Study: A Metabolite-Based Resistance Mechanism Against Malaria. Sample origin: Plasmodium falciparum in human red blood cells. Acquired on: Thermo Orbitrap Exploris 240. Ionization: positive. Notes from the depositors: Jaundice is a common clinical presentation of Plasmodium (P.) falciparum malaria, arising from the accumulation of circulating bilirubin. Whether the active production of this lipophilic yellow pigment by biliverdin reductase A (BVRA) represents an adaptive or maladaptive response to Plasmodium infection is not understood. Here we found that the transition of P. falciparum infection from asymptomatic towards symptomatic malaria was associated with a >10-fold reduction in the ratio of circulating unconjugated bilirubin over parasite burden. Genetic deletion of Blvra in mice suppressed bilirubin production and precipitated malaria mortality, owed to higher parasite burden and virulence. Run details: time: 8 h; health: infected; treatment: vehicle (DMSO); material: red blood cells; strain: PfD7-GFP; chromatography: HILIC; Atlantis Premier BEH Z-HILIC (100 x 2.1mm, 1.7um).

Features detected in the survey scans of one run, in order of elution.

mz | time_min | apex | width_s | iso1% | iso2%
118.0860 | 1.06 | 2.1e5 | 23 | - | -
265.6878 | 1.06 | 1.4e5 | 8 | - | -
90.0911 | 1.06 | 9.8e4 | 18 | - | -
261.1112 | 1.06 | 8.6e4 | 6 | - | -
284.1870 | 1.08 | 2.0e5 | 11 | - | -
227.1750 | 1.08 | 6.8e4 | 15 | - | -
104.1067 | 1.09 | 6.8e4 | 21 | - | -
173.0781 | 1.11 | 1.6e5 | 18 | - | -
168.1227 | 1.11 | 9.6e4 | 18 | - | -
97.0394 | 1.17 | 2.6e5 | 9 | - | -
194.1171 | 1.18 | 1.3e5 | 5 | - | -
196.1539 | 1.18 | 7.4e4 | 14 | - | -
113.1071 | 1.20 | 2.4e5 | 30 | - | -
375.3210 | 1.20 | 1.9e5 | 17 | - | -
130.1587 | 1.21 | 2.9e5 | 6 | - | -
75.0996 | 1.23 | 1.6e5 | 17 | - | -
139.1227 | 1.23 | 1.3e5 | 21 | - | -
168.0652 | 1.23 | 9.1e4 | 17 | - | -
123.0550 | 1.25 | 5.7e5 | 31 | - | -
175.0862 | 1.25 | 2.9e5 | 18 | 16 | -
97.0393 | 1.26 | 3.5e5 | 5 | 5 | -
60.0442 | 1.28 | 4.1e5 | 6 | - | -
115.1227 | 1.28 | 1.4e5 | 17 | - | -
74.0957 | 1.31 | 8.5e4 | 6 | - | -
305.3026 | 1.32 | 3.4e5 | 256 | 11 | -
708.5099 | 1.34 | 3.3e5 | 15 | 45 | 12
364.3414 | 1.34 | 8.6e4 | 28 | 19 | -
352.2323 | 1.34 | 7.2e4 | 18 | - | -
310.2219 | 1.34 | 6.6e4 | 6 | - | -
388.2535 | 1.35 | 2.0e5 | 16 | 19 | -
144.9819 | 1.35 | 1.7e5 | 14 | - | -
228.2681 | 1.35 | 1.0e5 | 22 | - | -
468.3886 | 1.35 | 9.9e4 | 235 | - | -
146.9801 | 1.35 | 8.4e4 | 23 | - | -
343.3312 | 1.35 | 7.5e4 | 18 | - | -
496.4197 | 1.35 | 7.3e4 | 66 | - | -
283.1746 | 1.37 | 5.4e5 | 6 | 11 | -
344.2272 | 1.37 | 3.8e5 | 8 | 14 | -
393.1649 | 1.37 | 1.8e5 | 6 | 26 | -
287.0802 | 1.37 | 1.7e5 | 18 | - | -
198.0757 | 1.37 | 1.5e5 | 5 | - | -
482.4042 | 1.37 | 1.3e5 | 216 | - | -
432.2795 | 1.37 | 1.3e5 | 18 | - | -
253.2634 | 1.37 | 1.1e5 | 16 | - | -
188.1278 | 1.38 | 5.8e5 | 4 | - | -
400.3414 | 1.38 | 4.8e5 | 4 | - | -
361.1388 | 1.38 | 4.5e5 | 4 | - | -
210.1097 | 1.38 | 3.8e5 | 4 | - | -
426.3570 | 1.38 | 3.0e5 | 4 | 25 | -
328.2324 | 1.38 | 2.9e5 | 6 | 18 | 9
212.0914 | 1.38 | 2.3e5 | 6 | - | -
428.3725 | 1.38 | 2.1e5 | 5 | 26 | -
654.1311 | 1.38 | 1.7e5 | 4 | 36 | -
233.1856 | 1.38 | 1.4e5 | 4 | - | -
360.3618 | 1.38 | 8.4e4 | 116 | 38 | -
424.3415 | 1.38 | 7.1e4 | 3 | - | -
386.3258 | 1.38 | 6.9e4 | 5 | - | -
214.2526 | 1.38 | 6.4e4 | 11 | - | -
261.1305 | 1.40 | 3.2e5 | 4 | - | -
277.1043 | 1.40 | 3.2e5 | 4 | - | -
460.2534 | 1.40 | 2.6e5 | 4 | 20 | -
167.1540 | 1.40 | 2.4e5 | 5 | - | -
228.2318 | 1.40 | 2.1e5 | 4 | - | -
391.1494 | 1.40 | 1.9e5 | 8 | - | -
619.1624 | 1.40 | 1.5e5 | 7 | 49 | -
328.2132 | 1.40 | 1.4e5 | 5 | - | -
315.1335 | 1.40 | 7.3e4 | 5 | - | -
60.0442 | 1.41 | 5.0e5 | 7 | - | -
697.2112 | 1.41 | 9.3e4 | 5 | 59 | 44
182.1900 | 1.41 | 9.0e4 | 6 | - | -
68.4634 | 1.41 | 6.8e4 | 4 | - | -
217.1043 | 1.43 | 2.2e5 | 6 | - | -
233.0782 | 1.43 | 2.2e5 | 5 | - | -
133.0857 | 1.43 | 1.1e5 | 6 | - | -
690.1087 | 1.43 | 8.5e4 | 6 | - | -
177.1118 | 1.43 | 6.7e4 | 5 | - | -
212.1489 | 1.45 | 2.5e5 | 5 | - | -
284.1872 | 1.45 | 2.2e5 | 5 | - | -
394.3522 | 1.45 | 1.3e5 | 148 | - | -
334.3372 | 1.45 | 1.1e5 | 217 | - | -
452.3936 | 1.45 | 1.1e5 | 40 | - | -
89.0595 | 1.45 | 9.4e4 | 6 | - | -
298.1855 | 1.46 | 8.4e4 | 10 | - | -
651.1441 | 1.48 | 2.5e5 | 9 | 46 | 30
789.2801 | 1.48 | 2.0e5 | 4 | - | -
408.3675 | 1.48 | 1.0e5 | 30 | - | -
156.1016 | 1.48 | 7.5e4 | 5 | - | -
819.2904 | 1.49 | 3.2e5 | 5 | 54 | -
186.2213 | 1.51 | 3.7e5 | 8 | 12 | -
76.0391 | 1.51 | 3.2e5 | 18 | - | -
661.2334 | 1.51 | 2.2e5 | 7 | 49 | -
803.2961 | 1.51 | 1.9e5 | 6 | 35 | -
779.1325 | 1.51 | 1.7e5 | 8 | 34 | -
655.2069 | 1.51 | 1.5e5 | 7 | - | -
438.3781 | 1.51 | 1.5e5 | 220 | - | -
526.4303 | 1.51 | 1.1e5 | 86 | - | -
476.3056 | 1.51 | 8.3e4 | 15 | - | -
699.0918 | 1.51 | 8.1e4 | 9 | - | -
350.3258 | 1.51 | 7.5e4 | 31 | - | -
223.9432 | 1.51 | 7.5e4 | 6 | - | -
570.4562 | 1.51 | 7.3e4 | 25 | - | -
556.4407 | 1.51 | 6.9e4 | 23 | - | -
227.2113 | 1.51 | 6.8e4 | 6 | - | -
360.2374 | 1.52 | 5.7e5 | 6 | 19 | -
669.1781 | 1.52 | 3.4e5 | 7 | 36 | 34
661.1735 | 1.52 | 2.7e5 | 11 | 35 | -
617.1452 | 1.52 | 2.6e5 | 8 | - | -
68.6873 | 1.52 | 2.3e5 | 6 | - | -
68.2427 | 1.52 | 2.2e5 | 8 | - | -
90.0547 | 1.52 | 2.0e5 | 100 | - | -
154.0451 | 1.52 | 1.8e5 | 6 | - | -
675.2119 | 1.52 | 1.5e5 | 12 | 44 | -
380.3364 | 1.52 | 1.3e5 | 32 | - | -
341.2428 | 1.52 | 9.8e4 | 10 | - | -
512.4146 | 1.52 | 9.0e4 | 55 | - | -
674.2168 | 1.52 | 7.5e4 | 11 | - | -
154.2957 | 1.52 | 7.3e4 | 6 | - | -
94.0649 | 1.52 | 6.6e4 | 4 | - | -
420.3311 | 1.52 | 6.6e4 | 35 | - | -
144.0652 | 1.52 | 6.6e4 | 26 | - | -
68.3541 | 1.52 | 6.5e4 | 9 | - | -
151.0962 | 1.54 | 5.9e5 | 4 | - | -
272.1852 | 1.54 | 5.7e5 | 4 | - | -
319.1283 | 1.54 | 5.7e5 | 3 | - | -
201.1383 | 1.54 | 5.3e5 | 3 | - | -
697.1890 | 1.54 | 3.7e5 | 4 | - | -
187.1437 | 1.54 | 3.6e5 | 3 | - | -
168.1227 | 1.54 | 3.6e5 | 3 | - | -
292.2478 | 1.54 | 2.9e5 | 4 | - | -
77.2441 | 1.54 | 2.6e5 | 5 | - | -
379.1494 | 1.54 | 2.4e5 | 4 | - | -
200.0914 | 1.54 | 2.2e5 | 6 | - | -
416.1909 | 1.54 | 2.2e5 | 3 | - | -
363.1179 | 1.54 | 2.0e5 | 6 | - | -
450.3207 | 1.54 | 1.9e5 | 4 | - | -
139.1227 | 1.54 | 1.9e5 | 5 | - | -
720.2336 | 1.54 | 1.1e5 | 14 | - | -
301.9569 | 1.54 | 1.0e5 | 7 | - | -
231.1698 | 1.54 | 9.2e4 | 4 | - | -
632.1692 | 1.54 | 8.2e4 | 25 | - | -
63.9975 | 1.55 | 6.1e5 | 4 | - | -
299.1483 | 1.55 | 6.0e5 | 3 | - | -
490.2638 | 1.55 | 5.1e5 | 4 | - | -
489.3790 | 1.55 | 4.4e5 | 5 | 26 | -
517.4098 | 1.55 | 3.7e5 | 3 | - | -
466.3284 | 1.55 | 3.5e5 | 3 | - | -
503.3946 | 1.55 | 3.5e5 | 4 | 37 | -
124.0584 | 1.55 | 2.8e5 | 4 | - | -
524.3703 | 1.55 | 2.5e5 | 3 | - | -
120.0475 | 1.55 | 2.3e5 | 4 | - | -
531.4256 | 1.55 | 2.2e5 | 3 | - | -
243.2063 | 1.55 | 1.9e5 | 5 | - | -
521.4415 | 1.55 | 1.8e5 | 3 | - | -
482.3594 | 1.55 | 1.4e5 | 3 | - | -
122.0962 | 1.55 | 1.2e5 | 77 | - | -
244.1903 | 1.55 | 1.2e5 | 9 | - | -
660.2119 | 1.55 | 1.2e5 | 17 | 43 | -
468.3441 | 1.55 | 1.1e5 | 4 | - | -
173.1281 | 1.55 | 1.0e5 | 4 | - | -
362.2795 | 1.55 | 9.3e4 | 4 | - | -
166.0859 | 1.55 | 8.6e4 | 9 | - | -
379.3062 | 1.55 | 8.4e4 | 4 | - | -
62.0183 | 1.55 | 7.5e4 | 7 | - | -
238.1909 | 1.57 | 1.5e5 | 4 | - | -
507.4257 | 1.57 | 9.4e4 | 5 | - | -
674.1342 | 1.57 | 8.7e4 | 14 | - | -
475.3632 | 1.58 | 4.4e5 | 6 | 25 | -
128.1431 | 1.58 | 2.2e5 | 4 | - | -
706.2183 | 1.58 | 1.6e5 | 26 | 40 | -
304.2014 | 1.58 | 1.0e5 | 11 | - | -
682.1671 | 1.58 | 8.7e4 | 25 | - | -
631.1616 | 1.58 | 6.6e4 | 18 | - | -
184.1692 | 1.60 | 5.0e5 | 4 | - | -
195.1223 | 1.60 | 3.8e5 | 6 | - | -
61.0476 | 1.60 | 1.5e5 | 13 | - | -
154.0451 | 1.60 | 1.1e5 | 25 | - | -
346.2028 | 1.60 | 1.1e5 | 5 | - | -
146.1173 | 1.60 | 9.5e4 | 5 | - | -
461.3476 | 1.62 | 1.3e5 | 7 | - | -
351.2748 | 1.62 | 9.0e4 | 5 | - | -
102.0894 | 1.62 | 8.6e4 | 5 | - | -
211.1437 | 1.62 | 6.7e4 | 5 | - | -
482.3102 | 1.63 | 1.7e5 | 11 | 32 | -
617.2044 | 1.63 | 1.7e5 | 22 | - | -
389.2322 | 1.63 | 1.5e5 | 5 | - | -
686.1685 | 1.63 | 1.1e5 | 44 | - | -
653.1403 | 1.63 | 7.7e4 | 32 | - | -
493.4103 | 1.63 | 6.4e4 | 8 | - | -
150.0546 | 1.65 | 3.9e5 | 5 | - | -
240.2066 | 1.65 | 2.0e5 | 5 | - | -
194.1171 | 1.65 | 1.2e5 | 9 | - | -
146.1536 | 1.65 | 1.1e5 | 4 | - | -
347.2192 | 1.65 | 9.7e4 | 7 | - | -
94.0318 | 1.65 | 6.9e4 | 11 | - | -
217.1542 | 1.66 | 1.5e5 | 4 | - | -
121.0394 | 1.66 | 9.4e4 | 5 | - | -
302.1839 | 1.66 | 7.0e4 | 11 | - | -
114.0659 | 1.68 | 2.8e5 | 48 | - | -
348.2638 | 1.68 | 1.2e5 | 8 | - | -
223.1073 | 1.68 | 1.2e5 | 4 | - | -
